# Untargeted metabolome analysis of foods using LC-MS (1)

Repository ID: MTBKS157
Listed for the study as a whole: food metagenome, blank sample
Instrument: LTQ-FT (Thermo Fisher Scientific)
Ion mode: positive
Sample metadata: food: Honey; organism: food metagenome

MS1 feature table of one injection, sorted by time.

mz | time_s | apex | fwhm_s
555.336 | 2324 | 4.2e4 | 16
467.184 | 2324 | 4.1e4 | 23
614.739 | 2324 | 3.5e4 | 136
476.205 | 2324 | 3.0e4 | 23
516.972 | 2324 | 2.2e4 | 50
470.227 | 2324 | 1.7e4 | 16
461.241 | 2327 | 6.0e4 | 23
589.388 | 2327 | 5.8e4 | 16
597.302 | 2327 | 5.7e4 | 19
302.192 | 2327 | 5.7e4 | 20
591.282 | 2327 | 5.3e4 | 20
396.262 | 2327 | 5.1e4 | 13
757.333 | 2327 | 4.8e4 | 16
401.247 | 2327 | 4.6e4 | 20
588.972 | 2327 | 4.5e4 | 13
713.357 | 2327 | 4.3e4 | 23
421.253 | 2327 | 4.3e4 | 16
706.308 | 2327 | 4.1e4 | 66
171.138 | 2327 | 3.8e4 | 27
581.310 | 2327 | 3.8e4 | 20
404.247 | 2327 | 3.1e4 | 13
519.210 | 2327 | 3.0e4 | 32
430.201 | 2327 | 2.5e4 | 16
967.404 | 2327 | 2.4e4 | 29
553.273 | 2327 | 2.3e4 | 13
340.196 | 2327 | 2.1e4 | 33
766.267 | 2327 | 1.9e4 | 23
561.199 | 2327 | 1.8e4 | 36
354.117 | 2327 | 1.7e4 | 23
847.059 | 2327 | 1.7e4 | 54
387.163 | 2327 | 1.3e4 | 23
376.157 | 2327 | 1.2e4 | 25
289.072 | 2327 | 1.1e4 | 26
244.096 | 2330 | 5.2e4 | 20
573.234 | 2330 | 2.3e4 | 23
561.194 | 2330 | 2.3e4 | 99
610.563 | 2330 | 2.0e4 | 76
475.219 | 2330 | 1.5e4 | 20
392.224 | 2330 | 1.3e4 | 16
522.208 | 2330 | 1.1e4 | 37
545.259 | 2334 | 2.1e4 | 30
560.317 | 2334 | 1.8e4 | 29
463.227 | 2337 | 3.7e4 | 21
471.185 | 2337 | 2.8e4 | 96
719.299 | 2337 | 2.1e4 | 14
563.173 | 2341 | 5.7e4 | 69
305.159 | 2341 | 9.4e3 | 42
512.269 | 2344 | 3.4e4 | 20
671.276 | 2344 | 2.5e4 | 117
425.178 | 2344 | 1.1e4 | 41
542.317 | 2348 | 1.4e4 | 18
338.180 | 2348 | 1.0e4 | 29
346.233 | 2351 | 2.4e4 | 18
564.175 | 2351 | 1.5e4 | 48
627.294 | 2351 | 1.5e4 | 38
655.278 | 2351 | 8.5e3 | 19
301.118 | 2354 | 1.9e4 | 68
243.112 | 2354 | 1.3e4 | 12
235.081 | 2357 | 8.2e3 | 15
790.276 | 2360 | 7.1e4 | 10
773.251 | 2360 | 4.2e4 | 15
843.092 | 2360 | 2.3e4 | 39
441.223 | 2360 | 2.1e4 | 16
490.199 | 2363 | 5.7e4 | 121
349.185 | 2363 | 4.1e4 | 18
597.301 | 2363 | 2.8e4 | 13
689.289 | 2363 | 1.3e4 | 20
331.129 | 2363 | 5.2e3 | 12
757.336 | 2366 | 6.5e4 | 21
757.216 | 2366 | 3.6e4 | 16
595.283 | 2366 | 1.8e4 | 18
525.212 | 2366 | 1.3e4 | 22
145.049 | 2366 | 6.0e3 | 26
316.223 | 2370 | 3.9e4 | 15
478.193 | 2374 | 1.3e4 | 19
1124.104 | 2378 | 1.6e4 | 22
283.108 | 2382 | 2.0e4 | 24
706.301 | 2382 | 1.6e4 | 15
679.280 | 2382 | 1.5e4 | 19
635.253 | 2382 | 1.1e4 | 45
526.250 | 2382 | 9.0e3 | 27
518.834 | 2382 | 8.2e3 | 75
674.322 | 2385 | 4.8e4 | 27
657.294 | 2385 | 3.3e4 | 36
528.265 | 2385 | 3.0e4 | 71
508.286 | 2385 | 2.1e4 | 19
677.019 | 2385 | 1.6e4 | 48
179.538 | 2385 | 9.1e3 | 47
325.209 | 2385 | 7.0e3 | 56
627.155 | 2389 | 7.6e4 | 20
434.202 | 2389 | 4.5e4 | 15
493.227 | 2389 | 3.4e4 | 82
740.417 | 2389 | 1.8e4 | 20
484.246 | 2389 | 1.0e4 | 35
327.118 | 2389 | 7.9e3 | 47
399.176 | 2393 | 1.3e4 | 20
487.166 | 2393 | 7.8e3 | 56
247.083 | 2393 | 4.7e3 | 24
303.142 | 2393 | 4.3e3 | 28
281.138 | 2397 | 3.5e4 | 24
316.175 | 2397 | 2.9e4 | 24
736.242 | 2397 | 2.9e4 | 24
438.238 | 2397 | 1.7e4 | 17
600.291 | 2402 | 5.0e4 | 32
260.092 | 2402 | 4.3e4 | 17
263.127 | 2402 | 2.7e4 | 20
465.244 | 2402 | 2.7e4 | 20
502.186 | 2402 | 1.0e4 | 31
441.222 | 2406 | 2.3e4 | 20
300.108 | 2406 | 1.6e4 | 109
635.259 | 2406 | 9.9e3 | 39
145.049 | 2406 | 6.6e3 | 33
1120.603 | 2410 | 1.5e4 | 39
496.245 | 2410 | 1.3e4 | 27
673.217 | 2410 | 1.2e4 | 54
549.215 | 2413 | 7.0e4 | 110
556.238 | 2413 | 3.2e4 | 30
546.269 | 2413 | 1.0e4 | 99
566.197 | 2413 | 8.0e3 | 40
385.092 | 2417 | 3.1e4 | 318
561.194 | 2417 | 2.5e4 | 61
475.208 | 2417 | 2.4e4 | 19
675.749 | 2417 | 1.4e4 | 41
460.337 | 2417 | 1.1e4 | 42
506.165 | 2417 | 1.1e4 | 12
349.187 | 2417 | 9.8e3 | 14
425.179 | 2417 | 7.7e3 | 28
382.207 | 2420 | 7.1e4 | 15
347.170 | 2420 | 3.0e4 | 22
387.160 | 2420 | 2.6e4 | 33
403.135 | 2420 | 2.0e4 | 15
560.318 | 2420 | 1.3e4 | 66
343.123 | 2420 | 1.1e4 | 132
455.194 | 2420 | 9.1e3 | 40
287.221 | 2420 | 7.0e3 | 52
329.159 | 2422 | 4.6e4 | 19
387.162 | 2422 | 3.4e4 | 16
706.319 | 2422 | 5.1e3 | 32
565.190 | 2426 | 3.8e4 | 99
492.215 | 2426 | 3.1e4 | 121
180.102 | 2426 | 1.1e4 | 15
476.211 | 2426 | 7.4e3 | 33
261.095 | 2426 | 7.3e3 | 52
480.235 | 2432 | 2.1e4 | 16
962.244 | 2432 | 1.7e4 | 30
331.175 | 2432 | 1.1e4 | 59
434.201 | 2435 | 2.8e4 | 19
512.272 | 2435 | 2.2e4 | 16
744.241 | 2435 | 1.8e4 | 16
688.366 | 2435 | 1.6e4 | 18
533.223 | 2435 | 1.2e4 | 79
325.210 | 2435 | 7.1e3 | 31
338.180 | 2438 | 8.2e3 | 28
172.169 | 2438 | 6.4e3 | 32
366.212 | 2441 | 1.7e4 | 21
612.642 | 2441 | 1.6e4 | 37
582.967 | 2445 | 1.7e4 | 12
773.213 | 2448 | 3.2e4 | 15
279.169 | 2448 | 1.1e4 | 24
460.354 | 2448 | 9.4e3 | 31
235.081 | 2448 | 6.2e3 | 46
1122.345 | 2450 | 1.2e4 | 27
305.087 | 2450 | 4.8e3 | 14
595.165 | 2453 | 3.7e4 | 16
313.117 | 2453 | 1.3e4 | 13
153.127 | 2453 | 1.2e4 | 27
566.193 | 2453 | 1.0e4 | 17
966.102 | 2453 | 8.0e3 | 27
277.091 | 2453 | 7.9e3 | 57
241.144 | 2453 | 6.7e3 | 20
265.092 | 2453 | 6.5e3 | 72
600.290 | 2455 | 3.4e4 | 27
641.170 | 2455 | 2.2e4 | 15
563.832 | 2455 | 1.1e4 | 43
363.164 | 2458 | 1.0e4 | 27
751.260 | 2458 | 7.2e3 | 11
353.108 | 2458 | 5.3e3 | 24
287.222 | 2465 | 5.4e3 | 16
1381.000 | 2469 | 1.2e4 | 21
474.207 | 2469 | 6.3e3 | 21
327.116 | 2469 | 5.4e3 | 16
513.253 | 2472 | 6.5e4 | 16
333.154 | 2472 | 2.0e4 | 22
530.281 | 2472 | 1.8e4 | 54
675.742 | 2472 | 1.2e4 | 28
179.538 | 2474 | 6.2e3 | 24
340.138 | 2477 | 1.6e4 | 24
349.185 | 2477 | 1.3e4 | 43
560.318 | 2477 | 1.2e4 | 15
284.149 | 2477 | 9.1e3 | 55
366.212 | 2481 | 4.4e4 | 34
517.714 | 2481 | 1.6e4 | 65
371.166 | 2484 | 5.2e4 | 24
306.169 | 2484 | 5.1e4 | 19
300.180 | 2484 | 3.0e4 | 15
517.136 | 2484 | 1.9e4 | 12
619.215 | 2484 | 1.5e4 | 18
387.143 | 2484 | 1.3e4 | 24
690.309 | 2484 | 7.5e3 | 38
292.060 | 2484 | 6.2e3 | 65
